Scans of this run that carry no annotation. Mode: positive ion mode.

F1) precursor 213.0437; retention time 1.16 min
m/z 137.000 = 999; 146.006 = 600; 97.993 = 410; 176.008 = 182; 116.005 = 179; 137.999 = 179; 177.008 = 166; 106.998 = 155; 135.051 = 128; 129.014 = 110; 181.950 = 98; 156.956 = 85; 193.942 = 83; 145.978 = 78; 170.908 = 78; 181.068 = 78; 115.069 = 76; 178.986 = 72; 139.070 = 69; 146.158 = 69; 162.974 = 67; 118.014 = 65; 138.067 = 65; 137.161 = 52

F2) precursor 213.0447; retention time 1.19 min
m/z 137.001 = 999; 97.993 = 683; 146.005 = 403; 106.998 = 328; 176.008 = 221; 116.004 = 186; 138.000 = 153; 147.004 = 127; 125.983 = 114; 195.174 = 112; 90.982 = 90; 177.005 = 83; 136.936 = 69; 56.948 = 68; 134.975 = 68; 165.895 = 65; 137.110 = 62; 48.915 = 60; 195.915 = 60; 115.984 = 59; 116.969 = 59; 211.094 = 58; 167.100 = 56; 193.936 = 55; 146.153 = 53

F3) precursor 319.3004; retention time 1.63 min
m/z 162.974 = 999; 240.987 = 324; 180.986 = 310; 242.983 = 156; 241.991 = 136; 170.972 = 87; 241.026 = 82; 207.135 = 77; 179.961 = 68; 195.064 = 68; 299.212 = 65; 163.973 = 63; 257.909 = 63; 134.979 = 62; 163.905 = 59; 164.964 = 54; 238.887 = 54

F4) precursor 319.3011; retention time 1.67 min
m/z 162.973 = 999; 240.988 = 377; 180.983 = 155; 241.988 = 119; 163.976 = 112; 242.986 = 86; 164.971 = 77; 182.978 = 66; 258.939 = 64; 276.206 = 64; 147.949 = 59; 162.937 = 59; 246.882 = 58; 258.984 = 58; 150.915 = 56; 226.901 = 56; 149.135 = 55; 217.029 = 55; 203.997 = 50; 240.857 = 49; 134.986 = 48; 299.185 = 48; 281.827 = 47; 317.209 = 46; 160.912 = 44; 189.161 = 44; 225.910 = 44; 166.943 = 43; 226.964 = 43; 165.973 = 42

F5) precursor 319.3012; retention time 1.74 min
m/z 162.972 = 999; 240.989 = 610; 180.982 = 151; 189.848 = 97; 242.985 = 97; 166.966 = 82; 268.892 = 79; 243.206 = 76; 241.992 = 66; 197.917 = 65; 241.929 = 63; 195.244 = 62; 269.150 = 59; 208.135 = 58; 163.982 = 56; 164.971 = 56; 184.045 = 55; 200.884 = 55; 225.222 = 53; 226.961 = 53; 250.919 = 52; 303.190 = 52

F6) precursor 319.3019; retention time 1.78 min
m/z 162.973 = 999; 240.986 = 790; 180.984 = 194; 242.987 = 102; 241.989 = 99; 164.966 = 81; 100.954 = 64; 116.966 = 61; 131.967 = 58; 237.999 = 51; 50.030 = 50; 258.998 = 49; 243.111 = 49; 222.756 = 47; 177.045 = 44; 275.073 = 43; 85.957 = 42; 243.036 = 42; 274.038 = 42; 107.917 = 41; 255.992 = 39; 260.007 = 38; 134.977 = 37; 193.026 = 37; 265.105 = 36; 251.077 = 35; 203.997 = 34; 245.072 = 34; 184.951 = 34; 239.977 = 34; 197.929 = 33; 293.938 = 31; 308.925 = 31; 163.974 = 30; 100.938 = 29; 163.109 = 29

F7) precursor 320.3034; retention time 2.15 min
m/z 162.972 = 999; 240.988 = 411; 180.983 = 196; 242.983 = 97; 163.977 = 89; 241.988 = 83; 184.975 = 76; 243.974 = 76; 164.969 = 75; 189.090 = 69; 174.949 = 66; 241.026 = 60; 137.001 = 58; 203.995 = 58; 243.064 = 54; 244.002 = 54; 318.204 = 54; 242.246 = 48; 318.247 = 48

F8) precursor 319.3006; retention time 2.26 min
m/z 162.973 = 999; 240.987 = 900; 180.985 = 426; 163.976 = 152; 242.982 = 115; 164.971 = 83; 198.993 = 81; 241.990 = 66; 277.183 = 66; 165.952 = 62; 162.127 = 60; 122.960 = 57; 145.100 = 56; 317.204 = 52; 282.011 = 50; 145.916 = 49; 209.981 = 49; 289.903 = 49; 211.972 = 48; 247.856 = 48; 169.126 = 45; 296.918 = 43; 256.955 = 41; 149.904 = 40; 165.018 = 38; 236.905 = 38; 174.954 = 37; 190.961 = 37; 239.121 = 37; 245.964 = 37; 163.077 = 36; 176.014 = 36; 238.964 = 36; 156.132 = 35; 244.976 = 34

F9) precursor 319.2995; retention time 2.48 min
m/z 162.973 = 999; 240.986 = 537; 242.974 = 119; 180.981 = 102; 242.001 = 90; 313.218 = 90; 299.199 = 85; 109.099 = 82; 143.935 = 81; 147.949 = 77; 178.944 = 74; 204.006 = 74; 218.989 = 74; 244.967 = 71; 163.975 = 69; 240.928 = 69; 261.959 = 68; 164.972 = 65; 141.943 = 57; 203.117 = 56; 241.033 = 54; 208.214 = 53

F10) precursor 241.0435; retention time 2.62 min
m/z 162.973 = 999; 180.985 = 167; 164.967 = 132; 196.125 = 88; 214.912 = 84; 161.965 = 81; 167.103 = 79; 181.981 = 71; 133.091 = 70; 159.081 = 70; 185.006 = 70; 239.128 = 68; 149.114 = 62; 139.005 = 59; 164.873 = 57; 84.956 = 54; 198.022 = 54

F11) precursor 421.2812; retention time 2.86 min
m/z 403.172 = 999; 375.142 = 989; 317.135 = 614; 335.111 = 593; 387.175 = 524; 345.130 = 518; 419.165 = 492; 377.159 = 417; 225.072 = 411; 261.109 = 385; 277.102 = 337; 271.155 = 315; 385.179 = 315; 150.950 = 294; 174.132 = 294; 345.173 = 289; 147.044 = 283; 178.123 = 283; 220.143 = 283; 301.136 = 283; 324.161 = 283; 258.032 = 278; 127.144 = 273; 143.022 = 273; 148.052 = 273; 259.095 = 273; 335.153 = 273; 346.145 = 273; 376.128 = 273; 183.065 = 267; 253.090 = 267; 100.095 = 262; 224.049 = 262; 344.064 = 262; 153.020 = 256; 237.090 = 256

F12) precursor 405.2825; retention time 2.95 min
m/z 403.175 = 999; 299.121 = 588; 345.173 = 445; 360.154 = 438; 361.133 = 299; 369.164 = 272; 388.177 = 268; 359.144 = 262; 319.179 = 258; 358.136 = 245; 373.197 = 245; 189.088 = 241; 387.173 = 234; 357.125 = 211; 185.063 = 207; 291.163 = 204; 354.189 = 197; 385.162 = 197; 107.049 = 194; 217.121 = 194; 196.070 = 187; 338.041 = 187; 192.112 = 180; 267.126 = 180; 325.151 = 180; 208.100 = 177; 262.083 = 177; 290.127 = 177; 345.143 = 177; 363.095 = 177; 193.086 = 173; 315.114 = 173; 347.202 = 173; 247.034 = 170; 251.057 = 170; 119.046 = 166

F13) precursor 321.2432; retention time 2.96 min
m/z 162.973 = 999; 240.988 = 225; 319.152 = 223; 153.050 = 133; 319.223 = 119; 163.978 = 112; 195.079 = 95; 195.107 = 95; 173.042 = 93; 178.070 = 88; 165.054 = 83; 281.021 = 82; 97.062 = 80; 103.055 = 80; 245.152 = 80; 303.110 = 79; 104.058 = 77; 116.967 = 77; 223.097 = 77; 243.988 = 77; 131.085 = 75; 181.992 = 74; 257.151 = 74; 227.089 = 72; 248.140 = 72; 141.089 = 71; 159.033 = 71; 201.129 = 71; 231.095 = 71; 286.907 = 71; 262.102 = 67; 304.171 = 67; 197.136 = 66; 205.088 = 66; 247.094 = 66; 261.066 = 66

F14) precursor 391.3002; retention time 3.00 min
m/z 389.189 = 999; 373.192 = 398; 177.092 = 348; 359.182 = 244; 155.026 = 185; 355.196 = 185; 374.224 = 177; 159.121 = 168; 109.062 = 166; 312.169 = 166; 285.146 = 163; 249.093 = 160; 175.074 = 151; 278.093 = 151; 154.024 = 149; 178.056 = 149; 189.127 = 149; 111.085 = 143; 149.061 = 143; 237.045 = 143; 123.084 = 140; 209.915 = 140; 236.062 = 140; 316.966 = 140; 337.656 = 140; 147.084 = 138; 295.132 = 138; 160.865 = 135; 226.142 = 135; 246.121 = 135; 272.099 = 135; 300.089 = 135; 319.196 = 135; 385.202 = 135; 389.133 = 135; 111.045 = 132

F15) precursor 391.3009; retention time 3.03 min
m/z 389.193 = 999; 149.021 = 266; 359.184 = 264; 207.093 = 244; 358.174 = 239; 311.125 = 236; 374.202 = 216; 259.134 = 200; 357.165 = 200; 373.200 = 197; 345.163 = 194; 231.094 = 183; 388.183 = 180; 191.088 = 178; 375.206 = 172; 98.979 = 169; 145.071 = 169; 189.092 = 164; 241.207 = 164; 252.962 = 158; 264.171 = 158; 345.222 = 158; 371.183 = 158; 293.132 = 155; 333.224 = 155; 373.158 = 150; 161.093 = 147; 181.051 = 144; 265.158 = 144; 319.193 = 144; 341.102 = 144; 168.034 = 139; 211.047 = 139; 219.134 = 139; 239.098 = 139; 244.186 = 139

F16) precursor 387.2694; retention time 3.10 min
m/z 385.164 = 999; 308.973 = 784; 385.113 = 656; 161.004 = 637; 326.984 = 637; 220.107 = 617; 92.984 = 598; 283.166 = 588; 133.058 = 578; 314.114 = 578; 369.168 = 578; 189.038 = 568; 289.140 = 568; 343.151 = 568; 244.173 = 558; 249.111 = 558; 265.141 = 558; 269.109 = 558; 134.021 = 549; 157.079 = 539; 355.161 = 539; 230.105 = 509; 335.216 = 509; 357.111 = 509; 96.960 = 500; 151.113 = 500; 173.088 = 500; 269.161 = 500; 339.100 = 500; 147.116 = 490; 211.055 = 490; 230.885 = 490; 288.012 = 490; 351.224 = 490; 105.071 = 480; 109.036 = 480

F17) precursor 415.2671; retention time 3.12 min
m/z 303.202 = 999; 304.204 = 559; 413.188 = 425; 183.146 = 409; 231.101 = 404; 281.227 = 399; 358.205 = 331; 143.085 = 326; 260.069 = 311; 123.046 = 300; 190.101 = 300; 202.095 = 300; 193.127 = 295; 305.216 = 295; 171.075 = 290; 119.082 = 285; 232.084 = 285; 317.162 = 285; 140.072 = 279; 195.028 = 279; 167.124 = 269; 179.103 = 269; 271.131 = 264; 190.112 = 259; 413.306 = 259; 165.057 = 254; 412.251 = 254; 280.114 = 248; 387.149 = 248; 152.086 = 243; 279.185 = 243; 290.137 = 243; 335.113 = 243; 357.208 = 243; 369.297 = 243; 129.065 = 238

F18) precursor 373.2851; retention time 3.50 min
m/z 371.182 = 999; 327.156 = 858; 355.186 = 508; 246.120 = 409; 287.124 = 372; 269.148 = 285; 191.067 = 276; 304.060 = 276; 229.119 = 264; 287.154 = 189; 243.105 = 180; 189.088 = 164; 338.188 = 157; 341.180 = 157; 286.153 = 152; 286.222 = 152; 268.145 = 147; 231.093 = 145; 257.144 = 143; 218.110 = 140; 179.076 = 138; 313.165 = 138; 100.993 = 136; 164.876 = 136; 253.969 = 136; 339.205 = 129; 305.046 = 126; 305.216 = 126; 189.132 = 124; 178.080 = 122; 136.918 = 119; 191.106 = 119; 226.953 = 119; 163.115 = 117; 360.195 = 117; 239.119 = 115

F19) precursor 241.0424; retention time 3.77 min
m/z 162.972 = 999; 239.162 = 254; 123.018 = 110; 163.974 = 110; 171.063 = 110; 199.063 = 98; 223.100 = 98; 57.994 = 97; 180.032 = 97; 49.060 = 95; 178.027 = 90; 91.053 = 84; 134.978 = 84; 193.058 = 80; 204.112 = 80; 193.019 = 79; 199.040 = 79; 113.065 = 75; 129.054 = 74; 213.117 = 72; 167.006 = 71; 191.042 = 71; 117.070 = 69; 164.978 = 69; 143.003 = 67; 149.107 = 67; 120.047 = 66; 124.055 = 66; 198.140 = 62; 112.052 = 61; 203.995 = 57; 217.036 = 57; 180.981 = 52

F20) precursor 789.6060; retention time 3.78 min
m/z 437.192 = 999; 438.198 = 316; 439.197 = 145; 375.221 = 105; 257.145 = 84; 645.039 = 77; 387.201 = 75; 196.031 = 74; 426.774 = 74; 435.119 = 74; 373.247 = 72; 399.215 = 71; 505.277 = 71; 314.140 = 68; 423.197 = 67; 289.065 = 65; 377.189 = 65; 572.876 = 65; 391.154 = 64; 198.064 = 62; 222.123 = 62; 396.197 = 62; 435.240 = 62; 385.093 = 61; 388.946 = 61; 247.147 = 60; 261.117 = 60; 339.190 = 60; 455.201 = 60; 393.160 = 58; 397.191 = 58; 231.164 = 57; 340.195 = 57; 446.993 = 57; 525.149 = 55; 533.220 = 55

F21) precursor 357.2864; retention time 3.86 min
m/z 355.185 = 999; 185.128 = 595; 299.202 = 580; 164.975 = 543; 277.180 = 543; 327.195 = 543; 279.184 = 477; 318.244 = 463; 166.058 = 411; 189.168 = 411; 167.088 = 404; 221.160 = 389; 229.147 = 389; 277.127 = 389; 161.128 = 375; 282.169 = 375; 313.178 = 367; 329.056 = 367; 239.070 = 360; 243.140 = 360; 195.100 = 352; 197.046 = 345; 354.998 = 345; 297.194 = 338; 345.324 = 338; 107.080 = 331; 133.098 = 331; 169.101 = 331; 217.053 = 331; 227.001 = 331; 297.132 = 331; 206.107 = 323; 247.143 = 323; 279.153 = 323; 167.972 = 308; 207.099 = 308

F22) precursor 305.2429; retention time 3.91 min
m/z 204.112 = 999; 245.114 = 367; 147.078 = 150; 236.103 = 70; 205.116 = 58; 247.168 = 57; 163.071 = 56; 205.082 = 55; 203.103 = 55; 107.044 = 49; 288.174 = 44; 259.129 = 42; 164.080 = 39; 138.064 = 38; 121.023 = 37; 303.158 = 35; 264.196 = 35; 303.116 = 31; 289.174 = 31; 221.114 = 30; 177.096 = 29; 89.930 = 28; 187.147 = 28; 217.115 = 28; 267.081 = 27; 185.106 = 26; 199.158 = 26; 287.162 = 26; 140.108 = 26; 219.116 = 26; 233.112 = 26; 250.125 = 26; 283.147 = 26; 178.105 = 26; 195.096 = 25; 111.148 = 25

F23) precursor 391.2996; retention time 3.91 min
m/z 191.067 = 999; 303.118 = 231; 245.114 = 202; 287.163 = 200; 179.073 = 134; 247.128 = 125; 246.117 = 106; 149.056 = 105; 389.189 = 99; 373.199 = 96; 151.037 = 94; 389.220 = 91; 313.114 = 84; 135.073 = 81; 172.116 = 79; 282.143 = 77; 208.108 = 76; 135.043 = 75; 233.163 = 75; 221.003 = 71; 249.116 = 71; 162.062 = 69; 251.142 = 68; 150.066 = 67; 161.118 = 67; 205.046 = 67; 136.976 = 65; 231.071 = 65; 304.119 = 65; 193.047 = 64; 193.083 = 64; 178.057 = 62; 225.129 = 62; 231.097 = 62; 246.062 = 62; 321.123 = 62

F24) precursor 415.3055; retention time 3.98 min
m/z 339.191 = 999; 355.185 = 623; 369.167 = 385; 383.187 = 379; 355.154 = 350; 229.123 = 330; 351.155 = 319; 257.113 = 298; 217.084 = 267; 329.134 = 267; 177.050 = 258; 338.182 = 227; 357.197 = 227; 337.186 = 215; 267.141 = 210; 205.083 = 207; 321.128 = 207; 239.103 = 201; 343.149 = 198; 373.176 = 189; 271.125 = 187; 137.107 = 178; 385.203 = 175; 204.975 = 169; 233.110 = 169; 245.116 = 169; 335.220 = 166; 135.078 = 161; 285.149 = 161; 317.894 = 161; 199.029 = 158; 246.122 = 158; 310.160 = 158; 200.070 = 155; 295.132 = 155; 320.225 = 152

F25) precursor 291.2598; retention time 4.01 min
m/z 273.183 = 999; 160.130 = 461; 209.045 = 314; 214.255 = 294; 164.932 = 194; 251.133 = 194; 274.186 = 184; 239.061 = 174; 105.069 = 170; 132.999 = 170; 289.189 = 164; 121.116 = 160; 155.083 = 160; 205.131 = 160; 245.171 = 160; 253.130 = 160; 149.913 = 157; 217.154 = 157; 271.198 = 157; 194.871 = 154; 169.016 = 150; 247.197 = 150; 252.137 = 150; 289.165 = 150; 165.096 = 147; 273.026 = 147; 122.103 = 144; 159.003 = 144; 119.046 = 140; 164.001 = 140; 193.008 = 140; 227.071 = 140; 273.072 = 140; 97.123 = 137; 109.101 = 137; 187.107 = 137

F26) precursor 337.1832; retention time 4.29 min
m/z 131.083 = 999; 137.058 = 990; 300.205 = 864; 109.062 = 738; 335.222 = 657; 197.974 = 639; 140.990 = 603; 268.158 = 558; 333.180 = 531; 153.097 = 522; 119.049 = 513; 300.106 = 504; 179.957 = 495; 135.082 = 486; 292.209 = 486; 298.138 = 486; 317.148 = 486; 181.016 = 477; 109.101 = 468; 163.150 = 468; 183.113 = 468; 204.185 = 468; 318.212 = 468; 263.195 = 459; 207.140 = 450; 249.173 = 450; 273.107 = 450; 187.172 = 441; 189.137 = 441; 243.111 = 441; 316.089 = 441; 141.084 = 432; 247.096 = 432; 315.106 = 432; 149.092 = 423; 161.093 = 423

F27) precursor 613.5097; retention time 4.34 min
m/z 331.187 = 999; 329.165 = 675; 330.172 = 342; 203.105 = 254; 247.129 = 226; 229.078 = 206; 285.144 = 193; 337.101 = 161; 207.096 = 143; 244.139 = 125; 234.982 = 113; 269.115 = 107; 445.209 = 106; 306.152 = 100; 293.100 = 97; 90.982 = 95; 259.110 = 93; 219.101 = 91; 311.160 = 91; 195.095 = 88; 302.160 = 88; 277.114 = 84; 351.149 = 84; 124.852 = 82; 147.010 = 82; 230.072 = 82; 251.094 = 82; 289.170 = 81; 350.210 = 79; 545.288 = 79; 257.109 = 77; 299.134 = 77; 314.174 = 77; 306.124 = 75; 308.227 = 75; 315.198 = 75

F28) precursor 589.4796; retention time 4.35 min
m/z 307.187 = 999; 207.097 = 407; 247.128 = 215; 308.190 = 162; 289.173 = 142; 323.151 = 99; 305.141 = 97; 208.101 = 83; 290.182 = 74; 178.098 = 59; 229.074 = 55; 291.196 = 50; 248.134 = 48; 306.139 = 43; 421.163 = 39; 165.049 = 39; 341.156 = 39; 459.267 = 38; 178.795 = 36; 571.347 = 36; 213.078 = 35; 244.124 = 34; 206.950 = 34; 217.003 = 34; 307.273 = 34; 248.192 = 33; 265.141 = 33; 195.134 = 32; 241.120 = 32; 264.127 = 32; 242.079 = 32; 333.199 = 32; 206.129 = 31; 219.110 = 31; 332.171 = 31; 193.118 = 30

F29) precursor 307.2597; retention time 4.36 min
m/z 207.099 = 999; 247.129 = 181; 208.101 = 94; 147.078 = 57; 305.147 = 51; 289.177 = 45; 290.184 = 31; 178.097 = 25; 267.200 = 23; 249.185 = 22; 219.133 = 21; 121.023 = 21; 137.057 = 21; 206.128 = 20

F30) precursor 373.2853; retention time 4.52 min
m/z 293.208 = 999; 211.100 = 120; 135.086 = 118; 371.212 = 114; 315.209 = 98; 291.161 = 91; 171.047 = 87; 219.113 = 86; 255.223 = 86; 158.103 = 84; 251.129 = 84; 194.090 = 82; 253.110 = 80; 257.048 = 80; 295.176 = 80; 204.018 = 78; 173.133 = 77; 333.148 = 77; 159.118 = 75; 199.057 = 73; 310.962 = 73; 162.011 = 71; 233.004 = 71; 285.079 = 71; 335.221 = 71; 131.085 = 70; 239.966 = 70; 335.156 = 70; 348.147 = 70; 371.123 = 70; 136.111 = 68; 203.171 = 68; 215.105 = 68; 251.208 = 68; 287.162 = 68; 63.019 = 66

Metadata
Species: Cyanobacteria
MS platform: maXis
Study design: A library of chromatographic fractions from cyanobacteria collections was profiled by LC-MS/MS for molecular networking and natural product discovery. Runs are plate-well fractions plus DMSO and solvent blanks; no treatment comparison is designed.
Preparation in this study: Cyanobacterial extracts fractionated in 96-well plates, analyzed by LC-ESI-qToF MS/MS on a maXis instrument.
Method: LC-ESI-qToF MS/MS, maXis
Title: Cyanobacteria
